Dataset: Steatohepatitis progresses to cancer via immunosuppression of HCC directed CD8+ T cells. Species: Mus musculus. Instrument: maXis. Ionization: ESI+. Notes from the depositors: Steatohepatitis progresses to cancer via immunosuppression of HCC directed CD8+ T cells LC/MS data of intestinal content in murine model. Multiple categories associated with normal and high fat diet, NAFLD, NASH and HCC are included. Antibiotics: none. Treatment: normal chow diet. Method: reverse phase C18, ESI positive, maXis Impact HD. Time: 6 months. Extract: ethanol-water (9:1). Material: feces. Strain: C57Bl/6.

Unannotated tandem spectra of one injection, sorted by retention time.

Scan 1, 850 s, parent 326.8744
#Ion m/z | Relative intensity
90.977 | 648
108.987 | 124
126.997 | 111
158.960 | 999
210.885 | 129
229.897 | 80
233.901 | 80
235.897 | 169
240.873 | 133
243.869 | 107
247.875 | 102
253.908 | 98
256.884 | 84
261.891 | 58
265.249 | 75
267.899 | 71
279.078 | 120
279.895 | 98
281.899 | 111
284.912 | 89
286.904 | 67
302.920 | 84

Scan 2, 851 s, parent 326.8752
#Ion m/z | Relative intensity
90.978 | 999
107.967 | 75
158.962 | 763
165.112 | 82
182.092 | 146
190.898 | 107
190.966 | 75
192.073 | 86
198.995 | 71
203.885 | 75
232.911 | 71
243.886 | 132
261.889 | 178
269.131 | 107
281.898 | 93
284.881 | 89
284.904 | 157
286.898 | 178
289.164 | 114
296.117 | 114
313.692 | 78
325.269 | 89

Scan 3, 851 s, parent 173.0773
#Ion m/z | Relative intensity
90.979 | 64
127.955 | 83
130.061 | 163
173.078 | 999

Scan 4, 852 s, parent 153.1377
#Ion m/z | Relative intensity
152.117 | 109
152.155 | 76
153.080 | 94
153.100 | 155
153.139 | 999

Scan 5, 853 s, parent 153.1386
#Ion m/z | Relative intensity
113.107 | 196
153.138 | 999

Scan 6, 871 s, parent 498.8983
#Ion m/z | Relative intensity
90.976 | 624
101.008 | 185
123.938 | 105
133.066 | 101
158.962 | 508
162.048 | 129
162.997 | 93
226.949 | 999
232.958 | 93
250.872 | 109
260.951 | 89
275.151 | 145
285.804 | 97
294.883 | 129
294.936 | 121
295.164 | 125
298.968 | 145
321.865 | 113
362.922 | 258
430.900 | 125
456.850 | 129
496.572 | 129

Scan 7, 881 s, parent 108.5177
#Ion m/z | Relative intensity
83.998 | 215
87.002 | 196
88.005 | 450
95.012 | 163
97.009 | 340
98.014 | 999
98.949 | 144
99.016 | 137
106.014 | 359

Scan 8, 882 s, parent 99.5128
#Ion m/z | Relative intensity
78.999 | 50
79.994 | 28
87.007 | 26
88.005 | 470
89.003 | 70
94.000 | 27
97.010 | 999
97.870 | 17
98.008 | 278

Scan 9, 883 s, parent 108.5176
#Ion m/z | Relative intensity
74.938 | 57
79.942 | 65
87.005 | 340
88.007 | 81
89.002 | 84
96.013 | 149
97.008 | 410
98.014 | 999
100.014 | 95
100.974 | 65
101.011 | 76
106.017 | 130
107.006 | 81

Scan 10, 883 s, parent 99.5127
#Ion m/z | Relative intensity
78.000 | 22
79.000 | 44
83.999 | 51
87.007 | 37
88.005 | 255
89.002 | 93
90.932 | 22
92.950 | 36
93.001 | 36
96.011 | 63
97.010 | 999
97.051 | 25
98.007 | 292

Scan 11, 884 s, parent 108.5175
#Ion m/z | Relative intensity
82.999 | 27
85.991 | 38
86.008 | 77
87.005 | 999
89.009 | 35
95.004 | 24
96.010 | 631
96.063 | 58
96.085 | 39
97.009 | 108
97.043 | 15
98.013 | 124
99.950 | 57
104.019 | 38
105.015 | 88
106.998 | 35

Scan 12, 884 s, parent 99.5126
#Ion m/z | Relative intensity
78.001 | 75
82.997 | 42
86.944 | 60
87.005 | 673
88.006 | 480
89.002 | 123
90.948 | 105
94.941 | 30
96.010 | 772
97.010 | 999
98.008 | 422

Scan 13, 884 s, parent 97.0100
#Ion m/z | Relative intensity
86.005 | 159
87.005 | 999
97.010 | 340

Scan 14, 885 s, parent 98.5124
#Ion m/z | Relative intensity
78.001 | 93
86.006 | 160
87.005 | 999
88.005 | 42
88.126 | 22
90.948 | 40
95.012 | 67
96.010 | 880
97.010 | 258

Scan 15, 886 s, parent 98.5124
#Ion m/z | Relative intensity
78.000 | 121
82.997 | 14
84.997 | 14
86.007 | 127
87.004 | 669
87.121 | 14
88.006 | 47
88.955 | 12
90.948 | 38
95.012 | 44
96.009 | 999
96.086 | 15
97.010 | 40

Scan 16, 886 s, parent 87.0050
#Ion m/z | Relative intensity
77.005 | 444
87.007 | 999

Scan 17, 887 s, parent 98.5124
#Ion m/z | Relative intensity
77.002 | 13
77.999 | 41
79.997 | 11
85.986 | 11
86.008 | 42
86.027 | 11
87.005 | 999
88.006 | 47
90.865 | 10
90.948 | 37
95.012 | 57
96.010 | 825
97.011 | 25

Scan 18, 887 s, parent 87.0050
#Ion m/z | Relative intensity
74.940 | 250
75.011 | 452
84.019 | 381
87.005 | 999

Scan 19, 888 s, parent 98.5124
#Ion m/z | Relative intensity
78.001 | 98
79.001 | 11
82.997 | 18
86.007 | 84
87.005 | 999
87.092 | 16
90.009 | 28
90.948 | 56
95.012 | 58
95.932 | 13
96.010 | 922
97.010 | 62

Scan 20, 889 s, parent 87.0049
#Ion m/z | Relative intensity
76.993 | 154
84.016 | 139
87.006 | 999

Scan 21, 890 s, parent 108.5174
#Ion m/z | Relative intensity
78.000 | 90
82.997 | 22
86.007 | 101
87.005 | 999
90.947 | 23
95.011 | 52
96.010 | 562
98.013 | 26
99.013 | 41
99.948 | 38
105.014 | 61

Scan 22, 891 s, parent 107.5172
#Ion m/z | Relative intensity
76.991 | 90
83.062 | 75
84.016 | 110
85.979 | 75
86.008 | 999
87.004 | 376
93.020 | 67
95.012 | 634
96.008 | 84
97.953 | 46
100.073 | 81
104.018 | 110
105.031 | 107

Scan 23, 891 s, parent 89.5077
#Ion m/z | Relative intensity
77.004 | 12
78.000 | 93
82.998 | 13
86.007 | 98
87.005 | 999
88.005 | 16

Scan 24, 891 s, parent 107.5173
#Ion m/z | Relative intensity
77.005 | 171
82.001 | 103
84.018 | 139
86.009 | 999
93.021 | 482
95.013 | 386
96.007 | 44
98.016 | 255
98.111 | 80
98.947 | 123
99.020 | 123
104.015 | 131
105.013 | 123

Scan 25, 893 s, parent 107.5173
#Ion m/z | Relative intensity
77.000 | 75
84.014 | 264
86.008 | 999
87.006 | 245
89.010 | 108
89.949 | 59
93.021 | 600
94.957 | 59
95.012 | 715
95.125 | 62
96.010 | 78
100.944 | 91
101.875 | 153
104.018 | 91
105.033 | 75

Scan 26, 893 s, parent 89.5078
#Ion m/z | Relative intensity
77.000 | 13
78.002 | 81
82.999 | 15
86.008 | 84
87.005 | 999
88.007 | 18

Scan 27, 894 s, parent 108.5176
#Ion m/z | Relative intensity
77.999 | 98
86.007 | 102
87.005 | 999
95.013 | 75
96.010 | 739
98.015 | 27
99.014 | 37
99.949 | 30
104.017 | 12
105.015 | 75

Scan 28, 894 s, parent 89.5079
#Ion m/z | Relative intensity
78.001 | 100
86.007 | 157
87.005 | 999

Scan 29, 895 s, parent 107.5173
#Ion m/z | Relative intensity
77.001 | 383
82.003 | 151
86.008 | 605
87.006 | 891
88.952 | 86
90.007 | 135
90.945 | 113
93.019 | 470
94.009 | 119
95.012 | 999
96.010 | 437
97.953 | 108
98.014 | 324

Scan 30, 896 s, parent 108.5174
#Ion m/z | Relative intensity
76.998 | 10
78.000 | 84
82.998 | 26
86.007 | 150
87.005 | 999
87.124 | 23
87.990 | 13
90.904 | 11
91.088 | 11
95.013 | 65
96.010 | 784
97.000 | 10
98.016 | 40
99.014 | 26
99.948 | 25
105.015 | 104
106.020 | 12

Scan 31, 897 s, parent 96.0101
#Ion m/z | Relative intensity
74.938 | 10
77.003 | 10
78.000 | 89
81.940 | 35
82.998 | 18
85.014 | 11
86.007 | 164
86.085 | 15
87.005 | 999
88.006 | 10
90.948 | 60
92.007 | 15
96.010 | 415

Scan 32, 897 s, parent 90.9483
#Ion m/z | Relative intensity
78.001 | 130
81.018 | 13
81.939 | 25
87.005 | 999
87.045 | 17
88.025 | 18
88.954 | 15
90.948 | 202

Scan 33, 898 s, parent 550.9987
#Ion m/z | Relative intensity
115.961 | 159
133.970 | 189
151.977 | 86
185.947 | 81
245.933 | 59
247.933 | 50
254.964 | 50
321.928 | 88
339.219 | 73
339.943 | 59
419.848 | 53
470.983 | 139
471.492 | 49
521.301 | 49
525.996 | 72
526.992 | 999
527.496 | 199
527.987 | 228
528.493 | 110
536.994 | 54
537.500 | 102
538.498 | 50

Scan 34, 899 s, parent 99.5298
#Ion m/z | Relative intensity
78.001 | 92
79.018 | 12
86.007 | 52
87.005 | 999
87.054 | 11
87.096 | 14
88.005 | 72
90.948 | 164
95.013 | 32
96.010 | 573
97.011 | 111
98.008 | 32

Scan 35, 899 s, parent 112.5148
#Ion m/z | Relative intensity
78.000 | 65
87.005 | 464
88.005 | 396
88.026 | 118
90.003 | 59
90.948 | 589
96.010 | 363
97.011 | 999
98.008 | 264
99.013 | 490
99.947 | 99
100.011 | 54
100.946 | 99
101.949 | 58
102.956 | 48
106.016 | 412
107.015 | 109
108.012 | 95
108.954 | 41
109.016 | 60

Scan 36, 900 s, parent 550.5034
#Ion m/z | Relative intensity
115.959 | 166
133.970 | 286
135.971 | 55
151.978 | 52
184.949 | 53
397.052 | 52
467.290 | 55
486.930 | 51
494.747 | 66
517.675 | 51
525.988 | 77
526.501 | 146
526.947 | 74
526.993 | 999
527.494 | 222
528.000 | 135
537.494 | 71
537.983 | 59
538.500 | 586
539.002 | 110
539.499 | 148
548.500 | 62

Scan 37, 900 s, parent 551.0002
#Ion m/z | Relative intensity
74.935 | 157
115.960 | 172
133.970 | 84
245.014 | 60
413.076 | 76
433.941 | 131
453.046 | 68
490.756 | 68
509.981 | 75
514.897 | 62
525.987 | 79
526.519 | 75
526.989 | 910
527.500 | 509
527.999 | 130
536.995 | 71
537.028 | 60
537.508 | 66
538.500 | 999
539.007 | 214
539.497 | 161
541.490 | 73

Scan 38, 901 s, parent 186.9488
#Ion m/z | Relative intensity
84.961 | 341
114.971 | 193
116.970 | 224
117.979 | 999
118.941 | 171
118.966 | 125
124.970 | 129
125.960 | 104
126.963 | 108
127.977 | 326
135.945 | 135
136.952 | 409
139.023 | 121
143.965 | 138
145.928 | 116
146.959 | 337
161.967 | 186
162.006 | 108
163.938 | 368
164.986 | 239
181.011 | 119
181.948 | 497
